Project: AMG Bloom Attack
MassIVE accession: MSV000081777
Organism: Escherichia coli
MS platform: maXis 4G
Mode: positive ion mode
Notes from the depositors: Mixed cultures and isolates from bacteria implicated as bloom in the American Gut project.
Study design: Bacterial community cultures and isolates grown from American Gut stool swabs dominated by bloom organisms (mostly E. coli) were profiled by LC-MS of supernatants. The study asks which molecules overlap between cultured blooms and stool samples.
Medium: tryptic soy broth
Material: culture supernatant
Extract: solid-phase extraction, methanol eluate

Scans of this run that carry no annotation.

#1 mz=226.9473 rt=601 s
Product m/z	Int.
114.9542	45
115.9591	33
116.9684	32
132.9645	63
143.9565	46
148.9573	41
161.9651	100
163.9625	43
179.9776	72
184.9817	44

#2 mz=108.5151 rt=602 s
Product m/z	Int.
87.0027	43
88.0014	41
91.9605	5
96.0054	9
97.0071	100
97.9454	5
98.0073	36
99.9388	6
106.0124	87
107.0121	20

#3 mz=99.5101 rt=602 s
Product m/z	Int.
78.9960	4
88.0020	29
89.0002	8
97.0071	100
98.0045	10

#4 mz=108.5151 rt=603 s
Product m/z	Int.
77.9955	7
86.0048	9
87.0020	100
88.0018	15
95.0099	11
96.0070	79
97.0072	18
98.0093	19
106.0109	14
107.0129	7

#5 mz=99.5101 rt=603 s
Product m/z	Int.
74.9353	3
79.9953	2
87.0028	10
88.0017	27
88.9999	12
92.9451	5
96.0068	8
97.0072	100
98.0048	11

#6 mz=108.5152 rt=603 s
Product m/z	Int.
77.9975	4
86.0040	8
87.0020	100
95.0103	6
96.0071	69
97.0073	7
98.0115	5
99.9447	2
105.0127	11

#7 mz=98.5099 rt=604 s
Product m/z	Int.
77.9991	4
79.0203	3
87.0018	83
87.9990	8
90.9470	8
92.9484	6
93.9237	3
96.0060	100
96.0864	3
97.0069	57

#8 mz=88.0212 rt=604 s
Product m/z	Int.
74.9361	16
77.9941	44
85.0064	17
86.0038	100

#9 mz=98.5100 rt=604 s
Product m/z	Int.
77.9965	11
86.0044	7
87.0019	100
88.0030	5
88.0200	3
90.9461	3
95.0093	4
96.0070	90
97.0077	11

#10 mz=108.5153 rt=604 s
Product m/z	Int.
77.9967	8
86.0045	8
87.0022	100
90.9460	2
95.0093	6
96.0067	78
97.0078	3
105.0126	7

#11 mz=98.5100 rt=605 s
Product m/z	Int.
77.9973	11
86.0042	4
87.0021	90
88.0030	4
90.9462	2
95.0092	4
96.0072	100
97.0068	9

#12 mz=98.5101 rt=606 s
Product m/z	Int.
77.9968	4
86.0038	3
87.0021	74
90.9451	6
95.0085	4
96.0073	100
97.0070	4

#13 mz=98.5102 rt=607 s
Product m/z	Int.
77.9971	10
82.9939	2
86.0043	3
87.0024	97
90.9452	8
95.0096	3
96.0073	100
97.0075	6

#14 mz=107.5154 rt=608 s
Product m/z	Int.
76.9977	7
77.9982	16
86.0047	93
87.0019	27
88.9294	7
90.9455	6
95.0095	100
96.0079	23
104.0165	16
105.0103	7

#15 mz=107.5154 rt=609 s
Product m/z	Int.
76.9983	13
86.0053	44
86.0227	7
87.0042	24
89.9289	6
89.9418	6
93.0195	23
94.9618	6
95.0094	100
96.0097	27

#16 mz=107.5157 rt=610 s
Product m/z	Int.
76.9986	18
77.9966	17
86.0045	100
87.0028	29
88.9521	8
90.9402	8
93.0187	10
94.0139	8
95.0118	53
96.0099	18

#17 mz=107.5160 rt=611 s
Product m/z	Int.
77.0005	14
86.0069	93
87.0028	72
88.9302	29
90.9470	21
93.0195	27
95.0095	100
96.0096	72
98.0069	19
104.0164	20

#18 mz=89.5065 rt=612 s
Product m/z	Int.
77.9980	6
86.0062	2
87.0034	100

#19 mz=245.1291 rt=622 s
Product m/z	Int.
83.0723	12
98.0591	21
101.9370	14
120.0824	21
154.0718	37
160.9381	16
172.1129	12
195.9897	13
215.0821	12
245.1315	100

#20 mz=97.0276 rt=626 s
Product m/z	Int.
77.9982	51
86.0051	46
87.0022	100
90.9465	25

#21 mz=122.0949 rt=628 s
Product m/z	Int.
90.9381	9
94.0616	13
95.0496	8
100.0206	14
103.0533	7
105.0685	100
122.0982	22

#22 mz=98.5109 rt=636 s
Product m/z	Int.
77.9966	11
87.0029	88
90.9447	10
96.0098	100

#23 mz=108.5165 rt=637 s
Product m/z	Int.
87.0027	100
90.9449	6
96.0082	100
97.0096	16
99.0109	14
99.9466	19
100.9405	11
105.0143	25

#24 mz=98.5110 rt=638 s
Product m/z	Int.
77.9874	6
87.0030	100
88.0225	9
90.9478	14
95.0115	8
96.0070	46
97.0089	9

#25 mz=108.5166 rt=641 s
Product m/z	Int.
77.9480	9
77.9994	17
82.0649	8
86.0042	6
87.0037	100
90.9465	5
93.1276	5
95.0080	5
96.0079	44
99.9459	4

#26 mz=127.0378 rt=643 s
Product m/z	Int.
84.0783	7
84.9576	13
88.9669	9
108.0428	7
109.0283	34
127.0365	100

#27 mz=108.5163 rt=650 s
Product m/z	Int.
77.0022	12
86.0045	15
86.0646	5
87.0027	100
95.9883	12
96.0070	58
99.0117	10
105.0149	31

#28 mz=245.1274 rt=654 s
Product m/z	Int.
74.9383	10
89.0306	7
91.0534	9
120.0785	32
154.0669	13
185.1394	13
186.0936	8
217.1334	8
224.1264	9
245.1312	100

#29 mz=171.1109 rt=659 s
Product m/z	Int.
84.9589	23
88.9511	18
94.0621	11
119.9516	13
122.0235	13
130.9634	12
143.0906	15
143.1161	21
163.1452	12
171.1086	100

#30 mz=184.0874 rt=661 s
Product m/z	Int.
97.9691	22
100.9459	19
127.1221	25
131.9735	18
141.9564	18
155.1178	34
159.9687	100
160.9605	19
177.9797	35
184.0842	17

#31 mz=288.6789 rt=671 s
Product m/z	Int.
83.0578	5
86.0942	35
110.0699	65
116.0691	100
117.0720	4
178.1340	30
223.1541	26
224.1669	5
251.1481	43
252.1530	10

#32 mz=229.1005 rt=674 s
Product m/z	Int.
112.9878	12
128.9527	20
135.9543	15
156.0297	13
181.0955	100
181.9499	58
183.1554	15
194.0288	14
204.9643	29
211.1233	11

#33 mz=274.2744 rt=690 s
Product m/z	Int.
82.9438	76
86.0771	91
88.0776	74
128.0681	62
231.9774	65
245.1115	68
255.2539	100
255.2875	100
262.9697	88
272.2487	74

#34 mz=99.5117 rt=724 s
Product m/z	Int.
76.9273	5
88.0037	33
97.0077	100
98.0060	10

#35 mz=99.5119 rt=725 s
Product m/z	Int.
88.0042	100
89.0017	48
97.0099	98
98.0079	68

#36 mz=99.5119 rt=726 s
Product m/z	Int.
87.9159	9
88.0001	20
97.0077	100
98.0070	15

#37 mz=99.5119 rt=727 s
Product m/z	Int.
74.9359	10
78.9958	7
88.0031	30
96.9858	3
97.0086	100
98.0090	17

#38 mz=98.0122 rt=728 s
Product m/z	Int.
84.0030	56
87.0011	56
88.0103	100
96.0096	77
98.0091	79

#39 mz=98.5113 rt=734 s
Product m/z	Int.
76.9988	6
77.9967	10
87.0020	68
87.9997	7
90.9461	13
95.0311	8
96.0100	100
96.9226	10
96.9888	5
97.0080	34

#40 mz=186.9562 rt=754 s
Product m/z	Int.
90.9494	35
135.9453	51
142.0485	46
161.0707	100
163.9405	66
164.0767	63
173.0776	87
175.0587	41
176.0597	38
181.9504	86

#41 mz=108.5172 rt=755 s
Product m/z	Int.
77.9964	11
86.0070	18
87.0019	43
89.9388	6
92.0458	5
96.0088	100

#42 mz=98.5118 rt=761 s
Product m/z	Int.
87.0035	100
87.0386	7
90.9463	6
96.0071	28
96.0670	10

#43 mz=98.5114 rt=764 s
Product m/z	Int.
79.0135	11
86.0101	14
87.0043	100
88.0222	30
93.9072	12
96.0076	32
